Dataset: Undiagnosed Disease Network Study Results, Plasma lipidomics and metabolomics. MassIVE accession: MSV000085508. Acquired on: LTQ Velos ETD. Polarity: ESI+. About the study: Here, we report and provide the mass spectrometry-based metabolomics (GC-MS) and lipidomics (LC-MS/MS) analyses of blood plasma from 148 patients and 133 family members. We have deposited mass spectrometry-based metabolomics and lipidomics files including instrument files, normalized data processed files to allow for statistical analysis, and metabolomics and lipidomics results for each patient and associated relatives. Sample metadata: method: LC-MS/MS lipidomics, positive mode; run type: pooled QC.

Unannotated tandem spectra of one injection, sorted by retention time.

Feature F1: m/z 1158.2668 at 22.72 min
738.6541	24%
759.1331	10%
851.4388	11%
982.8208	21%
995.8619	36%
996.8661	100%
997.7646	36%
1010.4371	26%
1070.8984	36%
1100.2988	18%

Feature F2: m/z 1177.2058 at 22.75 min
764.1231	17%
952.7986	10%
967.0876	33%
1039.4150	11%
1040.8003	100%
1053.0845	13%
1128.8995	56%
1142.8430	64%
1144.8563	27%
1160.9513	84%

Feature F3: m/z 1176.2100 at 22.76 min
742.8372	18%
951.0096	20%
965.0596	13%
1039.0404	70%
1052.8958	25%
1069.0994	42%
1087.8455	17%
1126.9734	19%
1140.9703	100%
1159.1705	56%

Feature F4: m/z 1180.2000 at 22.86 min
461.2970	49%
657.5992	53%
705.7648	29%
968.9584	29%
1073.0175	51%
1091.0669	83%
1120.9172	100%
1130.9402	40%
1133.4705	83%
1148.9396	75%

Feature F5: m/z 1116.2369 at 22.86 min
892.0325	8%
906.0330	11%
979.8785	30%
994.0208	19%
1010.0273	14%
1068.0873	58%
1081.9363	100%
1083.9441	18%
1099.4451	7%
1100.1067	20%

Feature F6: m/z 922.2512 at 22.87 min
149.0446	9%
163.0603	10%
221.0840	14%
237.0791	100%
281.0510	14%
311.0974	7%
341.0173	22%
355.0693	28%
359.0283	10%
429.0882	10%

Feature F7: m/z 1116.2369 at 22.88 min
816.9818	6%
891.0176	10%
905.0810	21%
978.9543	29%
993.0138	39%
1009.0117	23%
1067.0963	72%
1081.0034	100%
1083.1121	18%
1099.0167	28%

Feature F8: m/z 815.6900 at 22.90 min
184.0018	100%
184.9954	25%
185.9881	11%
797.6484	20%

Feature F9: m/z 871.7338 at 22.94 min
268.1023	14%
269.2169	15%
561.2169	11%
688.5328	11%
812.6226	48%
813.6304	100%
825.7097	10%
826.7289	15%
852.4930	9%
853.5474	20%

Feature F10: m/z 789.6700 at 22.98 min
184.0415	100%
185.0241	23%
186.0460	5%
770.6309	10%
771.6583	9%

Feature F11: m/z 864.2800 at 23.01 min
163.0607	2%
184.0729	3%
207.0679	2%
223.0634	2%
237.0791	100%
238.0796	26%
239.0755	22%
281.0504	2%
311.0979	6%

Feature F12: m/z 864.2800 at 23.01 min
207.0064	12%
237.0848	100%
238.1427	33%
239.1041	31%
311.1358	12%
313.1318	7%
355.0571	6%
371.1428	9%
372.2647	5%
385.0951	6%

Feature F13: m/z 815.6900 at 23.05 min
184.0365	100%
185.0147	25%
186.0924	8%
797.6121	21%

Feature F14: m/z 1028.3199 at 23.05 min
163.0603	4%
207.0681	3%
223.0635	4%
237.0790	100%
238.0796	24%
239.0754	17%
311.0973	6%

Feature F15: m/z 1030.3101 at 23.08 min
163.0613	4%
207.0682	4%
223.0656	4%
237.0791	100%
238.0795	40%
239.0755	39%
240.0756	7%
311.0999	4%
312.0972	2%
313.0952	4%

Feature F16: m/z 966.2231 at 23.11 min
147.0654	41%
149.0447	71%
221.0841	78%
225.0427	22%
281.0510	26%
400.9845	21%
460.9508	32%
534.9700	53%
594.9369	65%
668.9548	100%

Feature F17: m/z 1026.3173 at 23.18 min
237.1178	20%
311.1165	3%
533.0686	3%
607.2194	2%
681.1407	4%
755.2318	6%
976.5549	27%
977.1998	100%

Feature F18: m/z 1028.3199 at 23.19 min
163.0599	5%
223.0639	4%
237.0791	100%
238.0795	24%
239.0758	16%
311.0952	5%
464.3396	3%
579.1744	3%
612.1629	3%
672.7366	3%

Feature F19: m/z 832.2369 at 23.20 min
147.0657	13%
149.0449	26%
221.0844	50%
281.0512	52%
285.0097	15%
299.0615	26%
341.0178	29%
355.0698	100%
359.0285	14%
415.0367	24%

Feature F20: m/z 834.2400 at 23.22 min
149.0449	26%
221.0844	54%
281.0512	50%
299.0615	24%
341.0176	20%
355.0698	100%
356.0704	51%
357.0677	72%
415.0365	19%
417.0346	20%

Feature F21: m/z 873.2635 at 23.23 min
268.1161	8%
689.3573	9%
787.6126	9%
813.3631	100%
814.6301	57%
815.5902	11%
835.6037	47%
836.5806	8%
843.6371	18%
855.6022	10%

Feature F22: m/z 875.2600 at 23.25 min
550.3726	7%
618.8806	8%
633.8021	8%
639.7440	4%
795.6537	3%
815.6869	100%
816.5554	17%
835.2574	18%
849.8948	12%
850.7562	11%

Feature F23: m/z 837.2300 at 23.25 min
281.9514	8%
282.9590	10%
354.9879	19%
355.9906	26%
356.9880	43%
357.9817	35%
358.9498	17%
776.5217	8%
777.4982	100%
778.4656	37%

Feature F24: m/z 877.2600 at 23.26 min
184.1543	100%
460.8437	14%
528.1915	10%
555.3463	14%
788.7968	14%
817.5712	46%
818.5129	15%
819.9455	21%
836.7172	12%
859.6234	11%

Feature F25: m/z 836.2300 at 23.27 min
149.0446	46%
221.0840	65%
223.0805	33%
281.0510	44%
283.0479	51%
355.0691	55%
356.0701	50%
357.0674	100%
358.0674	36%
652.5993	73%

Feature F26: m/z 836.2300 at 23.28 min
280.9956	14%
283.0022	21%
355.0212	44%
356.0245	43%
357.0269	100%
358.0180	38%
358.9991	27%
505.0665	13%
776.4958	55%
777.5209	30%

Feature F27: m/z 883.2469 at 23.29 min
279.1015	19%
464.3404	89%
465.3781	9%
524.2697	18%
822.4802	83%
823.6215	91%
824.5930	100%
825.7009	19%
846.4540	16%
847.4053	9%

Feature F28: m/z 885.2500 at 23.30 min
227.1531	16%
464.4457	54%
466.3804	23%
765.6846	21%
822.7921	20%
824.7736	100%
826.2203	64%
848.7501	46%
849.7006	28%
867.5521	20%

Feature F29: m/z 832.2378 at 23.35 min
149.0447	25%
221.0842	48%
225.0427	13%
281.0510	48%
285.0095	14%
299.0612	26%
341.0175	28%
355.0695	100%
359.0282	13%
415.0362	24%

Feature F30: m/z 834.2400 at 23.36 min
147.0654	24%
149.0447	46%
221.0842	75%
281.0506	62%
282.0512	26%
299.0613	30%
341.0172	27%
355.0693	100%
356.0701	53%
357.0672	66%

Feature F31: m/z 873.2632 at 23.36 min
493.3008	19%
717.5906	25%
749.8870	44%
751.0839	28%
788.4355	30%
812.8354	100%
813.6515	68%
814.9224	59%
829.3860	21%
855.7285	36%

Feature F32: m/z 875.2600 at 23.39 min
460.3458	8%
547.8422	5%
579.3959	6%
763.3447	4%
780.5692	6%
795.6577	7%
815.6157	100%
816.6160	65%
840.4066	10%
845.7631	5%

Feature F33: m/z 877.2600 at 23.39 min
184.0972	100%
185.0371	6%
643.5294	3%
788.9727	3%
816.8658	3%
817.5941	27%
818.5329	9%
834.2273	5%
858.6359	4%
859.6612	4%

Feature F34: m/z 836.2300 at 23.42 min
149.0448	18%
184.0731	23%
221.0844	22%
281.0504	18%
355.0690	23%
356.0702	21%
357.0671	37%
652.5995	100%
653.6031	43%
776.5920	38%

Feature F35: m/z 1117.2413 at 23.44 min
96.9051	7%
184.0665	6%
208.0661	6%
213.2157	5%
252.2682	11%
264.2682	100%
279.2194	5%
282.2787	13%
493.7218	6%
817.2671	6%

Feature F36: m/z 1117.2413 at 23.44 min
264.2862	81%
368.6784	8%
614.6318	86%
616.7294	9%
632.5899	100%
794.8026	27%
956.0131	13%
956.7300	48%
995.1479	10%
1075.8107	11%

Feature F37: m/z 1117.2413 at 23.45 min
498.3053	100%
499.3058	66%
906.0485	46%
1028.9446	66%
1032.6636	70%
1057.5922	47%
1067.4363	46%
1075.8291	54%
1098.1094	61%
1099.5531	85%

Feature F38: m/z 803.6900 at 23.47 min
184.0585	100%
185.0359	17%
186.0159	3%
784.6534	13%
785.6528	7%

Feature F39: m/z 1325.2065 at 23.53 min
1186.9998	3%
1187.9396	19%
1202.8616	2%
1203.7244	2%
1217.9825	12%
1275.3848	35%
1276.0565	100%
1291.9976	43%
1293.2405	2%
1307.9430	10%

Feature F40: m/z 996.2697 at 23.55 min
149.0446	10%
163.0602	9%
221.0842	14%
237.0791	100%
281.0508	19%
299.0618	9%
341.0172	17%
355.0692	19%
359.0284	8%
415.0362	7%

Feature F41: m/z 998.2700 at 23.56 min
149.0449	9%
163.0603	9%
221.0845	16%
237.0792	100%
238.0800	24%
239.0770	15%
281.0508	19%
311.0970	9%
341.0184	14%
355.0692	11%

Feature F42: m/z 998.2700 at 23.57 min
237.0336	100%
238.0525	25%
239.0829	28%
311.1042	20%
355.0253	27%
429.0229	28%
430.0862	18%
430.9955	17%
505.0773	16%
965.1099	37%

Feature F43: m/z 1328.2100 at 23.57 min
1190.1450	10%
1190.9718	28%
1207.0105	7%
1221.0364	12%
1276.7418	6%
1278.3976	17%
1279.0332	100%
1295.0470	44%
1310.8977	8%
1328.2135	7%

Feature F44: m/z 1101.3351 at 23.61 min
149.0447	2%
163.0603	5%
207.0686	5%
223.0635	5%
225.0434	3%
237.0792	100%
238.0798	23%
239.0756	14%
281.0509	2%
311.0977	6%

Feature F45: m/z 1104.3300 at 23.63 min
163.0605	6%
207.0694	3%
223.0638	5%
237.0792	100%
238.0799	35%
239.0756	34%
240.0776	4%
311.0976	5%
312.1004	3%
313.0952	4%

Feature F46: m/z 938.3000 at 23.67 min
207.0684	3%
221.0838	4%
223.0641	3%
225.0437	2%
237.0791	100%
238.0795	25%
239.0755	19%
281.0501	2%
311.0977	5%
313.0953	2%

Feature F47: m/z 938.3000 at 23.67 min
207.0813	8%
237.0367	100%
238.0659	25%
239.0648	22%
311.0710	14%
312.2057	7%
355.0618	8%
357.1360	8%
371.1374	8%
445.2209	4%

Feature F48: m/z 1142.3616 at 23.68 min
740.6012	92%
844.1967	84%
888.1265	52%
923.0278	88%
963.0179	50%
1055.1073	56%
1056.6177	88%
1084.8407	46%
1089.9343	86%
1126.4390	100%

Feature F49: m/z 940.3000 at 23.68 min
149.0445	3%
207.0685	2%
221.0833	3%
223.0636	4%
237.0790	100%
238.0796	41%
239.0755	47%
240.0765	9%
311.0983	3%
313.0949	4%

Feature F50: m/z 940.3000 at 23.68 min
207.0078	7%
237.0224	100%
238.0299	50%
239.0516	67%
240.0061	14%
311.1340	8%
313.1000	10%
357.0511	9%
371.1604	7%
447.1434	7%

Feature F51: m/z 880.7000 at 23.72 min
184.0000	100%
185.0149	23%
186.0865	8%
593.4819	2%
697.5466	4%
820.5439	10%
821.5638	8%
822.5807	6%
862.5870	3%

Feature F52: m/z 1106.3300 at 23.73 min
163.0621	4%
223.0640	4%
237.0790	100%
238.0793	50%
239.0756	61%
240.0762	14%
241.0728	8%
285.7630	4%
312.0997	4%
313.0957	4%

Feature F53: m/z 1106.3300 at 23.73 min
237.0559	4%
239.1291	4%
833.1961	3%
834.4885	4%
835.3050	3%
1055.4603	4%
1056.5631	25%
1057.2677	100%

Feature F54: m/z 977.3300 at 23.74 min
548.3226	46%
549.3887	20%
574.3580	99%
575.3630	68%
837.5399	19%
892.5101	18%
917.5475	100%
918.5033	89%
941.4605	21%
959.5472	24%

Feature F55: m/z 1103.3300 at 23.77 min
163.0597	6%
207.0666	4%
208.0672	2%
221.0838	2%
223.0648	6%
237.0791	100%
238.0798	36%
239.0755	22%
311.0966	4%
822.4705	2%

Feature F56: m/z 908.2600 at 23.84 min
149.0446	55%
221.0841	100%
281.0508	66%
341.0173	87%
342.0180	41%
343.0155	49%
355.0694	96%
356.0702	49%
357.0671	54%
359.0280	43%

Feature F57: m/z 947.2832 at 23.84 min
588.3261	30%
653.9161	28%
889.4420	74%
897.5784	65%
900.7421	66%
909.0119	25%
911.4095	100%
928.2616	25%
929.1568	26%
930.4367	25%

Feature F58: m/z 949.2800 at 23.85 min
358.7421	21%
806.6360	25%
837.8117	31%
863.6735	100%
864.7394	31%
867.8651	24%
889.5341	27%
911.6653	32%
913.5016	24%
930.8009	21%

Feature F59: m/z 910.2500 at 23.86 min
149.0446	77%
221.0841	100%
223.0803	46%
281.0510	50%
283.0479	46%
341.0172	66%
343.0150	87%
355.0693	71%
356.0698	55%
357.0671	93%

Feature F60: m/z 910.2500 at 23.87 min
341.0397	18%
343.0244	28%
355.1611	30%
356.0995	34%
357.0800	50%
429.0420	41%
430.0859	51%
431.0846	100%
432.0926	48%
433.1462	36%
